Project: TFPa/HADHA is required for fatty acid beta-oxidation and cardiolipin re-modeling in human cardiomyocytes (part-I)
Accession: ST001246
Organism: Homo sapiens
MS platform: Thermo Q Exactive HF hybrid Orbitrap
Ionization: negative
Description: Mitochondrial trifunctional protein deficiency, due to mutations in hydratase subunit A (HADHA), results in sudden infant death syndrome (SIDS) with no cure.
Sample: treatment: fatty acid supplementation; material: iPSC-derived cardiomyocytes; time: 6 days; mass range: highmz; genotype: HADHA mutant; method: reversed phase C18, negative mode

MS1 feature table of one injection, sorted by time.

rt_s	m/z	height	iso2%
370	1313.1083	2.2e5	7
370	1502.1254	1.7e5	-
371	1498.1226	4.3e6	47
371	1310.0982	1.7e6	40
371	1490.1175	3.7e6	44
371	1516.1305	6.5e5	-
371	1512.0979	5.9e5	-
371	1518.1374	2.9e5	-
371	1344.1183	1.6e5	46
371	1336.1058	1.3e5	38
372	1335.8517	2.4e6	34
372	1395.8728	1.3e6	34
372	1525.1400	1.1e6	-
372	1517.1342	5.8e5	-
372	1532.1442	5.0e5	-
372	1381.8569	4.0e5	-
372	1534.1472	2.2e5	-
373	1524.1363	1.1e6	-
373	1526.1404	5.1e5	-
373	1533.1479	4.9e5	-
373	1382.8605	3.0e5	-
373	1538.1138	1.5e5	-
373	1371.8265	7.6e5	80
373	1546.1187	3.6e5	56
373	1398.8534	2.5e5	35
373	1539.1147	1.4e5	-
373	1309.8366	1.3e6	32
373	1369.8576	6.3e5	-
373	1559.1734	2.4e5	18
373	1355.8417	2.2e5	44
373	1550.1499	2.2e5	32
373	1554.1249	1.5e5	-
374	1345.8130	5.6e5	63
379	1558.1569	5.2e5	55
379	1580.1396	2.4e5	60
379	1550.1580	2.3e5	48
380	1532.1435	1.4e6	54
380	1556.1314	3.4e5	-
380	1524.1428	2.6e5	-
380	1506.1286	1.2e6	52
380	1554.1235	6.0e5	-
380	1528.1067	4.9e5	55
380	1526.1886	1.9e5	-
381	1500.1770	2.8e5	48
382	1317.1200	4.9e5	40
382	1887.3427	1.5e5	-
382	1343.1354	1.4e5	47
382	1592.2033	1.8e5	55
384	1267.1049	1.9e5	39
385	1406.0976	1.5e5	43
385	1293.1203	1.3e5	35
386	1432.1131	4.2e5	40
386	1454.0947	2.8e5	50
388	1458.1288	1.7e6	45
388	1480.1098	8.6e5	50
388	1484.1415	3.1e5	44
388	1506.1241	1.5e5	85
390	1526.1544	1.4e6	49
390	1548.1356	6.4e5	51
390	1594.1791	5.1e5	52
390	1616.1619	2.4e5	53
390	1552.1658	2.1e5	47
390	1556.2472	1.5e5	55
391	1609.2638	1.3e6	56
391	1541.2378	1.1e6	53
391	1691.2658	1.8e5	62
391	1623.2400	1.5e5	-
392	1517.2371	1.9e5	43
393	1684.3687	1.6e6	65
393	1670.3529	8.7e5	61
393	1752.3557	2.6e5	63
393	1766.3717	1.9e5	73
393	1583.2500	1.5e5	49
395	1658.3540	1.0e6	69
395	1644.3387	5.7e5	57
395	1567.2527	3.6e5	53
395	1740.3545	1.7e5	71
395	1726.3413	2.0e5	62
395	1632.3388	2.4e5	85
407	1554.1864	1.6e5	50
409	1562.1911	8.7e5	49
409	1584.1720	5.9e5	54
409	1590.2678	3.5e5	59
409	1565.2529	1.7e5	27
410	1400.8660	1.6e5	35
410	1374.8490	4.0e5	-
410	1337.8693	1.3e6	-
410	1373.8457	4.9e5	-
410	1339.8756	4.8e5	-
411	1375.8476	3.2e5	22
411	1383.8746	2.7e5	-
411	1338.8725	1.1e6	-
411	1397.8914	6.5e5	35
411	1419.8734	1.4e5	38
434	1688.4033	2.3e5	69
434	1674.3864	1.4e5	61
475	1414.3408	1.5e5	-
475	1413.3419	1.3e5	-
478	1369.9206	3.3e5	39
478	1391.9025	1.3e5	-
